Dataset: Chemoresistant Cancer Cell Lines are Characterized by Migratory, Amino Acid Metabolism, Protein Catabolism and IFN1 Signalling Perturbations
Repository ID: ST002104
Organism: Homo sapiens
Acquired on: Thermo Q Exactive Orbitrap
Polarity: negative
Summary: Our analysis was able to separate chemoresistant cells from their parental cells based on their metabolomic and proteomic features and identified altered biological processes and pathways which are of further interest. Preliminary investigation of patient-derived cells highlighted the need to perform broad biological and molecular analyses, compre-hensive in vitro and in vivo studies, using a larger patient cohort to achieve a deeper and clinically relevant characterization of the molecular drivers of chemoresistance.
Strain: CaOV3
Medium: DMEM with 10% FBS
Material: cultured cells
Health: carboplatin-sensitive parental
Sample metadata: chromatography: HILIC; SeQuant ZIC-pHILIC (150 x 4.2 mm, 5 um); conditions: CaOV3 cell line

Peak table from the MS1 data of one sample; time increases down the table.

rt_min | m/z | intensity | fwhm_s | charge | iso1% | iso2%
10.21 | 162.0228 | 9.2e5 | 9 | - | - | -
10.21 | 372.2207 | 9.2e5 | 6 | - | - | -
10.22 | 146.0456 | 4.9e6 | 20 | - | - | -
10.22 | 229.0824 | 1.1e6 | 21 | - | - | -
10.22 | 275.0881 | 1.0e6 | 10 | - | - | -
10.22 | 322.0005 | 1.0e6 | 24 | - | - | -
10.24 | 91.0398 | 3.3e6 | 15 | - | - | -
10.24 | 414.1257 | 1.3e6 | 9 | - | - | -
10.24 | 226.0103 | 9.6e5 | 10 | - | - | -
10.25 | 179.9550 | 2.9e6 | 48 | - | - | -
10.25 | 318.9158 | 1.8e6 | 16 | - | - | -
10.25 | 131.0846 | 1.6e6 | 14 | - | - | -
10.25 | 128.0744 | 8.6e5 | 10 | - | - | -
10.27 | 227.0046 | 4.8e6 | 10 | - | - | -
10.27 | 130.0950 | 3.3e6 | 11 | - | - | -
10.27 | 130.0702 | 2.7e6 | 12 | - | - | -
10.27 | 130.1002 | 2.3e6 | 14 | - | - | -
10.27 | 261.1813 | 2.1e6 | 12 | - | - | -
10.27 | 316.9182 | 1.9e6 | 18 | - | - | -
10.27 | 130.1028 | 1.9e6 | 9 | - | - | -
10.27 | 412.1271 | 1.8e6 | 11 | - | - | -
10.27 | 207.9672 | 1.7e6 | 38 | - | - | -
10.27 | 450.0861 | 1.2e6 | 14 | - | - | -
10.28 | 320.0433 | 4.7e6 | 11 | 1 | 36 | 78
10.28 | 130.0763 | 2.8e6 | 9 | - | - | -
10.28 | 740.4953 | 1.1e6 | 9 | - | - | -
10.30 | 137.1041 | 3.3e6 | 13 | - | - | -
10.30 | 219.0776 | 3.0e6 | 16 | - | - | -
10.30 | 89.0450 | 1.7e6 | 5 | - | - | -
10.30 | 227.9852 | 1.6e6 | 15 | - | - | -
10.30 | 282.0318 | 1.3e6 | 10 | - | - | -
10.30 | 229.9830 | 1.3e6 | 11 | - | - | -
10.30 | 210.0197 | 9.7e5 | 14 | - | - | -
10.30 | 209.9655 | 9.6e5 | 30 | - | - | -
10.30 | 372.0638 | 8.2e5 | 9 | - | - | -
10.31 | 220.1186 | 3.0e6 | 14 | - | - | -
10.31 | 226.9367 | 2.0e6 | 39 | - | - | -
10.31 | 214.0069 | 1.2e6 | 12 | - | - | -
10.31 | 259.1293 | 1.0e6 | 5 | - | - | -
10.33 | 210.0108 | 1.6e6 | 14 | - | - | -
